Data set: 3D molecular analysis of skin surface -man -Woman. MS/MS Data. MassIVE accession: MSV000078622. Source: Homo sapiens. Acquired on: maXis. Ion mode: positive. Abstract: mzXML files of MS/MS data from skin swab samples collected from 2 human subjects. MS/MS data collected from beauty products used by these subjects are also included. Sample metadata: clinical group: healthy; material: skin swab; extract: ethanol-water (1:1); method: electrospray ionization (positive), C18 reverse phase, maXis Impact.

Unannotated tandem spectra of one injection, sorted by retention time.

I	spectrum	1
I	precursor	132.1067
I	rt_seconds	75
mz,int
87.033,4.13
98.095,100.00
104.978,39.67
113.062,24.79
130.066,30.57

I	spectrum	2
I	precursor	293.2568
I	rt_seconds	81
mz,int
87.054,26.71
112.856,16.75
118.083,20.37
123.046,15.84
129.064,20.82
131.091,14.93
135.002,17.20
139.031,41.19
141.960,14.93
142.122,23.08
147.046,15.84
153.087,17.20
160.131,100.00
161.135,34.85
165.063,17.65
168.923,16.75
179.018,18.10
181.074,15.84
181.092,17.65
183.096,28.97
185.135,16.30
192.112,17.65
209.123,17.65
224.956,20.82
233.139,22.63
234.155,26.26
244.098,15.84
248.010,24.44
248.032,15.39
250.785,17.65
251.091,23.08
255.236,17.20
264.905,15.39
273.218,50.23
291.080,37.11
291.214,20.37

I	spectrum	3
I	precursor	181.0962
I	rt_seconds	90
mz,int
87.875,28.76
97.967,43.82
98.965,6.85
99.046,57.53
119.976,47.94
120.970,58.88
128.942,64.36
132.006,63.00
139.961,50.68
141.955,93.12
144.102,24.65
152.130,76.71
159.971,100.00
161.065,68.47
161.973,41.09

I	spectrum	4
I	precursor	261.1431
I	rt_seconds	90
mz,int
96.115,68.35
130.083,88.35
131.000,70.03
133.033,56.69
137.953,88.35
151.001,60.00
169.977,60.00
173.029,73.33
198.097,20.00
203.075,56.69
217.027,64.99
226.160,91.65
241.190,61.68
243.228,55.01
244.113,45.01
245.100,100.00
251.125,55.01

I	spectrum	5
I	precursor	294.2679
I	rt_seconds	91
mz,int
80.036,6.83
107.084,14.86
108.081,19.68
124.067,6.02
136.017,18.47
142.124,23.69
160.132,100.00
161.136,37.35
161.159,4.42
162.138,13.26
177.088,17.68
178.970,9.23
181.087,13.26
183.083,14.45
195.000,24.90
202.081,16.47
227.029,9.23
232.025,16.47
233.154,4.42
269.162,17.27
274.221,15.66
291.996,14.05
292.132,11.24

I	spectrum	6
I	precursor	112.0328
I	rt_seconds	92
mz,int
93.042,100.00

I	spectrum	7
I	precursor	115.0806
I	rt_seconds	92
mz,int
82.113,24.07
110.970,83.33
113.074,100.00

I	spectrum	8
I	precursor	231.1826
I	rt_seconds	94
mz,int
113.965,46.14
114.949,41.36
115.964,31.74
158.966,86.52
159.966,31.74
164.978,50.98
167.038,41.36
186.956,43.26
189.962,46.14
190.937,24.04
190.961,100.00
194.049,44.24
207.962,56.74
210.967,44.24
212.168,31.74
221.955,30.76
229.082,43.26
229.149,49.05

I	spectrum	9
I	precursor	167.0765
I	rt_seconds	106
mz,int
110.987,32.98
111.003,36.18
120.008,39.36
120.078,64.89
123.111,39.36
130.977,43.63
151.094,100.00
160.006,36.18
165.055,47.88
165.086,46.80

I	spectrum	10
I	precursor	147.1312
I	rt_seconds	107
mz,int
116.103,44.68
128.987,42.55
129.115,100.00
130.081,42.55
132.002,45.75

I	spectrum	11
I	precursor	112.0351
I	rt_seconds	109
mz,int
76.851,84.60
86.095,86.54
96.014,100.00

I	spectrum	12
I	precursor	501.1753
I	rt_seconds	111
mz,int
104.125,65.32
137.059,100.00
138.911,67.36
303.129,57.17
315.049,51.02
326.127,100.00
344.947,69.40
415.280,65.32
440.467,12.25
443.278,83.70
443.651,77.58
444.305,91.85
456.039,81.66
465.480,63.28
499.180,51.02

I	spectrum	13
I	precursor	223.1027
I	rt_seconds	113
mz,int
90.899,45.27
109.062,73.57
111.970,71.70
118.978,84.91
131.002,66.03
135.003,100.00
141.962,75.45
142.927,67.91
143.892,66.03
161.096,71.70
164.984,20.76
165.987,50.94
167.076,90.54
174.988,69.78
182.976,96.18
188.025,94.30
188.145,98.12
195.924,16.98
205.034,73.57
205.153,75.45
209.017,92.42
214.117,81.08
221.079,92.42

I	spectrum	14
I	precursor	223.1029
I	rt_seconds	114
mz,int
131.000,25.00
137.020,30.54
141.960,100.00
178.074,25.92
179.119,20.36
181.951,31.47
205.088,15.73
208.051,47.23

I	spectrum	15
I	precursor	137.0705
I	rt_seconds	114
mz,int
95.891,12.90
106.022,50.54
110.972,43.02
111.043,44.09
115.109,62.35
121.040,100.00
128.987,20.43

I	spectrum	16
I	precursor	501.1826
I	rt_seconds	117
mz,int
186.018,77.05
212.066,77.05
261.129,68.72
297.154,87.49
308.013,47.91
317.119,66.65
378.941,68.72
386.964,58.33
392.819,85.42
399.183,83.30
411.088,100.00
411.250,68.72
442.285,41.65
479.051,60.40
499.062,72.91

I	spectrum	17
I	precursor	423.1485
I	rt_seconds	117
mz,int
123.038,21.62
124.048,28.10
129.084,20.54
139.039,25.95
147.039,15.67
163.034,16.76
189.055,25.95
223.088,27.56
225.125,18.92
291.084,100.00
291.214,8.11
292.087,25.42
293.092,23.24
307.057,14.60
308.338,20.00
325.132,18.92
329.073,20.00
330.975,15.14
334.089,15.67
334.114,9.73
335.188,23.24
339.179,14.60
364.085,13.51
365.111,13.51
384.197,16.76
405.114,15.14
406.180,27.56
421.236,21.62

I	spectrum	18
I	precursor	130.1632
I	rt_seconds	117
mz,int
96.027,87.74
109.995,89.79
110.975,100.00
112.026,69.38
113.963,95.90
113.982,79.59

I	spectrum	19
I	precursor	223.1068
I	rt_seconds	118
mz,int
74.957,17.34
97.970,73.35
108.985,18.67
125.058,60.02
131.000,48.02
141.100,48.02
141.957,50.66
161.096,50.66
170.058,77.39
171.032,12.00
177.013,65.35
179.055,60.02
182.991,72.03
183.101,24.01
193.971,38.69
194.026,66.67
194.062,14.67
203.027,58.66
207.056,100.00
207.097,61.34
216.055,21.35

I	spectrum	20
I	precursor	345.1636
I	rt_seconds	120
mz,int
139.035,18.99
153.057,24.50
154.056,20.00
170.060,6.00
176.917,14.00
185.080,100.00
186.081,11.50
219.146,6.50
224.085,17.00
237.094,21.50
244.991,18.99
251.119,7.00
252.967,6.00
253.018,23.00
256.059,18.01
265.067,21.50
272.059,12.50
295.225,22.50
296.016,9.50
301.025,20.50
325.096,23.00
327.094,17.00
329.075,14.00
343.064,18.01
343.120,18.51

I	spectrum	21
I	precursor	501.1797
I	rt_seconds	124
mz,int
176.216,9.26
188.984,87.06
197.063,68.51
243.002,64.79
254.083,70.36
262.927,48.14
303.067,42.60
322.076,70.36
329.060,74.07
359.080,100.00
369.927,50.00
388.082,72.22
396.006,70.36
398.469,61.13
420.125,61.13
430.244,46.29
439.044,79.64
443.254,64.79
459.813,37.04
476.160,25.93
493.893,66.65
499.157,83.35

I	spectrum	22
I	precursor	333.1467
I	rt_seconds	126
mz,int
98.981,39.99
122.032,9.17
124.047,31.67
135.042,38.33
137.059,84.18
137.092,12.50
137.113,12.50
138.065,33.33
167.070,100.00
172.954,31.67
183.989,20.84
191.000,29.17
192.077,47.51
193.082,25.83
217.095,31.67
222.884,4.17
225.007,34.16
228.056,32.50
235.009,30.00
237.999,30.83
240.996,51.66
242.048,26.66
244.030,27.49
262.105,35.84
268.057,39.16
271.093,33.33
274.013,39.99
275.121,26.66
289.844,32.50
306.103,28.34
316.135,26.66

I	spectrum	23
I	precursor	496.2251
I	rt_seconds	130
mz,int
84.967,33.01
97.031,37.01
124.038,48.00
125.058,54.98
133.050,38.99
137.055,43.99
139.033,37.01
153.054,85.99
154.062,35.01
170.050,46.00
176.021,47.00
178.052,47.00
185.078,100.00
204.009,43.99
207.980,42.99
209.068,46.00
209.077,37.99
219.055,38.99
219.946,60.01
227.093,37.99
243.142,41.99
251.085,36.01
252.079,33.01
263.043,33.01
268.034,37.01
271.033,35.01
281.095,43.99
295.107,48.00
300.122,47.00
311.116,60.99
329.121,38.99
347.141,39.99
405.082,37.01
408.024,37.01
455.096,42.99
485.077,41.99

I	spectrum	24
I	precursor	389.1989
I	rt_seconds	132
mz,int
123.038,70.31
148.959,71.91
149.022,54.70
153.057,79.72
190.137,9.37
201.002,62.51
205.068,71.91
236.965,25.00
260.091,46.90
266.060,85.93
269.071,95.33
279.167,51.57
281.923,50.00
323.230,81.25
351.035,90.66
353.235,89.06
387.121,100.00
387.170,64.04

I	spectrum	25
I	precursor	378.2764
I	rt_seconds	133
mz,int
170.827,28.69
176.087,32.35
177.882,33.81
185.082,19.12
198.978,15.44
199.125,53.66
204.083,35.30
250.083,20.59
267.148,8.83
274.907,22.06
283.087,38.96
295.116,22.06
307.057,23.54
317.757,18.38
318.218,100.00
319.222,25.00
319.267,12.50
319.854,13.23
321.979,13.23
324.935,8.83
328.013,17.65
334.158,28.69
339.106,19.12
353.123,32.35
358.220,35.30
361.258,23.54
368.145,13.96
372.776,11.77
376.177,36.04
376.215,8.83
376.343,15.44

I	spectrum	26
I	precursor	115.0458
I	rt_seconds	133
mz,int
86.184,100.00

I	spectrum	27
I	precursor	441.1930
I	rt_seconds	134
mz,int
92.021,70.02
185.045,64.31
185.075,70.02
209.046,54.27
216.067,52.86
291.004,48.56
295.961,51.41
305.104,100.00
308.121,42.85
315.123,75.73
324.107,51.41
377.413,24.28
378.980,37.13
379.100,32.86
384.200,60.01
395.142,42.85
399.032,12.85
411.125,82.86
421.169,61.43
430.776,45.70

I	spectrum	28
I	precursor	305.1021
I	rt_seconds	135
mz,int
113.068,31.62
137.057,100.00
138.059,63.23
151.079,36.77
153.067,65.19
166.092,25.17
169.068,34.20
181.063,32.91
182.066,32.25
187.929,29.03
193.132,16.13
196.010,13.55
239.062,36.77
246.995,23.23
252.031,36.77
252.974,19.36
259.069,76.76
259.190,25.17
260.069,30.96
267.044,32.25
268.031,9.68
268.066,35.47
268.294,9.03
270.064,23.23
273.022,19.36
283.074,33.54
285.702,26.44
303.091,25.81
303.153,20.00
303.208,30.32

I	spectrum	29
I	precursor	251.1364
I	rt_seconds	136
mz,int
89.983,66.17
101.099,7.04
149.010,60.56
166.110,68.98
170.996,33.80
190.997,61.94
193.068,77.45
204.983,56.33
205.014,50.69
207.054,19.72
211.088,16.90
215.132,100.00
235.204,43.65
237.122,42.24
241.104,77.45
249.039,38.01

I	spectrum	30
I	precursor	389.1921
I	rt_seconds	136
mz,int
137.057,67.30
139.070,65.35
150.020,74.96
161.050,73.05
163.064,100.00
193.068,69.22
198.002,88.44
213.108,59.61
225.067,15.38
225.150,88.44
226.059,34.61
277.152,86.48
277.301,76.91
277.722,23.07
277.762,19.23
277.808,25.00
277.858,32.68
289.164,88.44
349.062,63.44
357.083,98.05
372.089,48.05
373.122,42.30
387.170,71.13
